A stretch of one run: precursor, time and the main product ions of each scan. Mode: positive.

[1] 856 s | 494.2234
105.110/8
112.085/8
115.053/11
119.081/9
130.040/12
258.111/8
271.062/8
275.193/8
350.112/14
368.121/100
369.123/18
428.107/7
431.093/8
479.217/8

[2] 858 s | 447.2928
95.081/1
102.128/1
261.094/2
302.187/1
332.165/2
335.322/2
337.236/3
338.257/2
348.121/1
412.285/10
413.289/4
430.274/3
439.977/2
447.290/100

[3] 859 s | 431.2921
95.081/20
105.056/20
121.028/19
133.101/13
272.179/16
319.242/12
337.246/100
338.246/25
355.257/13
384.326/12
412.290/98
413.291/19
414.291/12
416.797/12

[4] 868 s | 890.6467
338.273/46
354.272/84
367.088/28
413.280/35
414.282/60
430.289/28
448.308/28
466.329/27
467.326/100
468.321/52
483.315/42
874.624/49
875.630/78
876.598/28

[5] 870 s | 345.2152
103.051/42
105.072/60
106.074/100
119.081/39
123.140/44
125.064/53
130.069/53
260.071/38
272.165/48
279.096/53
280.119/38
293.196/47
310.179/41
327.166/46

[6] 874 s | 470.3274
107.073/52
108.091/48
132.075/44
133.102/58
258.138/52
267.088/72
278.125/54
279.170/63
281.165/51
316.219/47
321.240/56
374.077/55
414.287/100
453.336/53

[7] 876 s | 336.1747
103.059/24
105.066/100
106.071/21
112.013/13
131.047/15
140.026/12
193.164/13
274.708/12
287.107/11
301.219/10
316.136/13
317.257/9
318.180/9
334.340/12

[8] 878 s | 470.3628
98.093/8
107.092/2
364.297/2
380.333/39
381.343/6
382.352/2
398.339/2
399.364/3
468.154/1
470.360/100

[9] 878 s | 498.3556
98.092/8
147.111/1
157.092/1
324.159/1
331.098/1
355.258/1
380.330/26
381.088/1
381.335/8
382.320/1
414.265/1
490.544/1
496.326/1
498.356/100

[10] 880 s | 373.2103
93.067/42
103.052/35
105.067/100
106.068/95
121.057/38
130.063/33
131.083/40
132.095/36
270.208/41
301.265/34
322.310/46
353.281/33
355.086/43
371.256/40

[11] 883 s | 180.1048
103.052/18
104.057/6
105.069/100
106.073/19
122.094/4

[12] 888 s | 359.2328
105.068/40
106.073/22
239.170/7
261.133/7
285.150/7
287.122/13
288.099/100
289.107/46
306.187/8
332.115/9
341.247/13
342.248/18
357.219/11
359.233/53

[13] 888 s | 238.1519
91.052/20
92.045/100
93.060/19
103.055/20
104.046/29
105.065/39
106.068/44
107.075/27
115.054/32
117.064/39
118.067/69
119.070/48
152.108/88
180.100/45

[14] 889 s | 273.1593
91.048/4
105.048/4
107.052/2
108.065/3
119.045/5
120.067/4
121.078/2
123.101/4
128.060/3
129.056/4
174.114/2
257.136/5
258.138/21
273.161/100

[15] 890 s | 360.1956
105.068/4
117.076/2
119.080/2
183.119/2
211.142/2
276.102/3
288.104/53
289.101/12
290.120/3
302.123/6
307.201/2
341.250/5
342.245/4
360.194/100

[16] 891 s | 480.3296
118.064/10
279.110/11
294.128/11
319.234/11
323.146/9
337.240/32
338.250/15
388.172/11
412.290/15
426.296/100
427.291/11
430.283/20
444.287/10
445.337/12

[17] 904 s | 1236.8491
335.234/8
353.247/38
354.250/14
371.257/21
389.269/66
390.267/17
407.278/7
424.304/61
425.307/14
813.552/17
814.554/10
830.574/100
831.580/49
832.579/15

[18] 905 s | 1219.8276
271.170/4
317.223/7
335.234/11
353.248/55
354.250/20
371.259/30
372.264/13
389.264/46
390.269/17
407.282/3
813.553/100
814.555/59
815.560/8

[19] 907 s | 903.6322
105.025/16
338.266/35
426.288/53
427.306/49
445.328/28
446.327/15
480.340/44
481.334/100
483.343/20
498.351/29
499.361/21
500.353/29
501.228/17
502.314/21

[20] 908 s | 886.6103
270.068/39
319.244/38
337.242/79
338.243/45
410.275/35
412.274/42
429.277/100
430.325/40
431.298/34
466.331/51
468.522/32
480.331/79
482.320/37
483.350/81

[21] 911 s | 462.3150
95.079/73
109.132/83
115.047/53
285.165/71
292.110/60
329.052/71
331.137/52
352.259/56
353.254/77
416.251/53
429.275/68
444.278/83
445.266/51
460.289/100

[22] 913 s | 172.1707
74.996/12
102.089/100
103.091/22
156.135/27

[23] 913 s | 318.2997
97.025/3
98.047/4
99.087/4
105.066/4
129.057/3
130.066/4
136.114/4
256.261/5
257.263/3
264.143/3
284.098/7
302.237/3
316.112/12
318.300/100

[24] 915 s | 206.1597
103.052/26
105.069/100
106.073/11
122.095/6

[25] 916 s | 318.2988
115.046/6
130.062/8
145.056/13
219.946/7
256.280/13
283.165/1
300.311/6
315.815/2
316.116/24
318.297/100

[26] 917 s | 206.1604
103.052/37
104.057/4
105.070/100
106.073/12
122.095/11

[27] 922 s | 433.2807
98.088/6
105.072/13
150.085/8
228.136/100
229.138/13
265.096/6
269.161/7
316.090/7
329.178/9
332.221/6
338.959/7
394.076/9
417.244/7
431.166/6

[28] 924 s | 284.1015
104.990/22
105.068/100
113.039/29
114.027/24
122.113/41
132.990/9
140.047/80
141.058/25
145.063/43
158.055/14
167.060/40
282.117/24

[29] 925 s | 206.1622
103.053/27
105.070/100
106.073/13
122.095/13

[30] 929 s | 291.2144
105.072/35
106.082/7
107.099/29
118.074/27
133.059/27
288.706/15
289.151/25
289.293/100

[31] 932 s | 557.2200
295.222/5
337.252/11
338.248/9
343.116/5
353.225/6
355.252/8
385.141/7
402.297/6
412.281/41
413.276/13
430.272/5
448.308/6
541.341/5
557.222/100

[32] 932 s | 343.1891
91.050/7
95.081/7
105.069/100
106.076/28
115.043/7
120.078/10
122.092/8
153.003/8
273.190/7
289.151/8
291.199/16
300.371/8
325.182/15
325.276/10

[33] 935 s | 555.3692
98.065/5
109.095/7
319.234/5
337.261/8
353.231/7
355.280/6
412.285/100
413.284/31
430.294/45
431.295/11
432.295/4
448.310/26
502.312/6
539.336/4

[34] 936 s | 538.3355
105.070/34
279.190/19
295.111/38
330.078/20
333.133/19
334.145/18
337.256/19
362.247/23
375.111/37
412.143/21
412.285/100
413.283/86
421.166/22
491.348/21

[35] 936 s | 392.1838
105.085/5
108.042/5
252.003/5
261.066/4
262.089/17
263.090/8
318.146/5
329.056/4
357.218/4
358.124/5
374.182/15
390.151/5
390.324/9
392.186/100

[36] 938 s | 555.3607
91.059/5
109.104/5
265.213/4
293.215/5
319.239/9
337.263/9
355.258/5
412.281/100
413.280/17
430.287/29
431.290/8
448.290/14
520.303/5
538.341/5

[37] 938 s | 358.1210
94.073/7
103.060/8
105.068/96
106.072/63
111.026/8
122.091/8
123.090/7
270.155/8
288.172/8
340.105/100
341.109/39
343.198/11
356.209/10
358.123/28

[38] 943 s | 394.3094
98.093/8
103.052/7
105.069/100
122.095/7
394.308/72

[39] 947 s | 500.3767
117.089/100
118.097/16
291.215/19
309.238/49
311.215/16
324.212/16
327.230/21
336.098/18
349.247/16
358.124/15
423.130/18
467.307/18
483.359/37
484.342/52

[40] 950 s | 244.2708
96.043/47
105.064/78
113.010/100

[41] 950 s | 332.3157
105.068/3
130.064/10
144.093/3
258.080/5
259.098/4
270.285/3
272.129/3
287.087/7
290.099/9
305.090/16
306.093/5
315.080/6
330.257/2
332.314/100

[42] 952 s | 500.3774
117.089/100
291.219/51
309.232/20
311.252/11
320.252/16
338.249/31
369.273/10
426.296/64
427.294/70
428.293/32
444.305/20
445.311/38
463.326/11
483.353/78

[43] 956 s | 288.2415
88.069/6
89.078/7
103.056/6
105.078/6
106.081/100
107.084/7
109.100/7
227.215/5
268.251/7
269.262/5
270.076/5
270.282/6
280.790/5
285.109/8

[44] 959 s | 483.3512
96.076/64
117.091/61
276.069/71
279.091/90
299.060/77
299.229/69
307.076/84
309.221/76
341.267/79
395.084/69
426.314/80
447.300/100
465.202/64
481.258/91

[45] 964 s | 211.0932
113.042/5
115.053/100
116.052/12
139.048/5
140.048/20
141.055/6
169.075/6
211.091/6

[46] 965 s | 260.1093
99.024/11
105.035/8
115.052/25
117.062/8
117.963/9
126.041/17
127.051/12
128.063/8
129.066/9
130.066/13
143.068/10
230.160/8
256.077/7
260.113/100

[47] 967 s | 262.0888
97.006/5
99.024/37
100.026/4
112.019/4
113.028/8
126.036/100
127.040/7
184.158/3
262.092/53

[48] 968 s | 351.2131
97.058/3
105.082/4
140.038/3
278.208/3
279.159/13
280.243/3
281.255/3
294.151/4
323.139/3
332.172/3
333.152/3
335.246/4
349.196/3
351.215/100

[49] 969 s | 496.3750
98.091/5
291.117/6
336.200/6
355.261/13
355.409/6
373.276/8
380.335/39
381.334/22
403.257/6
445.334/6
477.329/5
493.248/6
494.226/8
496.373/100

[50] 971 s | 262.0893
95.079/6
97.005/8
99.024/33
106.081/8
112.022/3
113.026/5
115.047/6
126.036/100
127.038/9
128.041/4
130.070/3
262.089/66

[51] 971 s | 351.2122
103.067/6
105.069/6
106.070/11
110.999/6
122.091/9
145.081/7
277.132/8
279.147/10
280.161/14
285.114/6
294.055/6
295.219/9
335.222/8
351.217/100

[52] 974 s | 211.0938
113.037/4
115.054/100
116.055/11
139.054/5
140.049/27
141.056/7
142.063/5
167.060/4
168.068/6
169.076/10
211.092/5

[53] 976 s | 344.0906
99.035/21
105.066/80
108.079/25
248.070/25
266.080/100
275.328/25
279.119/20
289.188/24
291.198/46
293.201/30
309.209/24
325.176/27
342.140/23
344.086/48

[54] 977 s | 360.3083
99.036/8
105.069/7
128.097/7
264.104/9
278.231/6
291.194/5
298.280/18
299.265/8
300.281/23
314.102/6
315.133/6
342.198/8
358.166/6
360.312/100

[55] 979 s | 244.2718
92.047/54
96.081/41
105.065/100
116.114/5
119.075/31
120.085/41
121.042/34
122.093/48
123.128/39
221.887/27

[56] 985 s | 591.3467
124.154/7
126.035/14
268.195/7
319.232/9
372.144/6
426.302/6
431.163/7
537.312/13
555.339/21
556.327/6
573.316/15
575.333/7
589.286/8
591.349/100

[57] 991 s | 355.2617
91.051/6
95.085/4
103.052/7
105.069/75
106.069/10
107.082/7
109.102/4
119.085/5
122.093/7
131.087/3
273.191/3
319.242/3
337.256/4
355.261/100

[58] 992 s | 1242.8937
355.266/31
356.263/12
373.273/71
374.275/20
375.271/5
391.282/9
426.320/51
427.320/12
817.581/25
818.587/12
834.606/100
835.612/50
836.615/15
837.615/4

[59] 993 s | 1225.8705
355.262/72
356.266/21
373.273/93
374.275/31
375.281/4
391.287/4
817.580/100
818.586/52
819.580/16
820.575/4

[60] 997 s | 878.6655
271.188/42
321.250/53
356.250/49
365.311/47
381.330/56
382.324/100
417.331/53
418.359/45
419.350/56
427.320/46
436.448/41
470.491/46
471.372/55
863.704/44

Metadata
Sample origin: Bacteria (unidentified marine isolate)
Mass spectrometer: micrOTOF-Q II
Preparation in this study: Cultures in A1 liquid medium extracted with ethyl acetate; reverse phase C18 LC-MS on micrOTOF-Q II, electrospray positive mode.
Medium: A1 liquid medium
Material: bacterial culture extract
Method: C18 reverse phase, ESI positive, micrOTOF-Q II
Insecticidal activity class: C
Extract: ethyl acetate
Dataset: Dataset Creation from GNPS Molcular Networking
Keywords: Marine, Bacteria
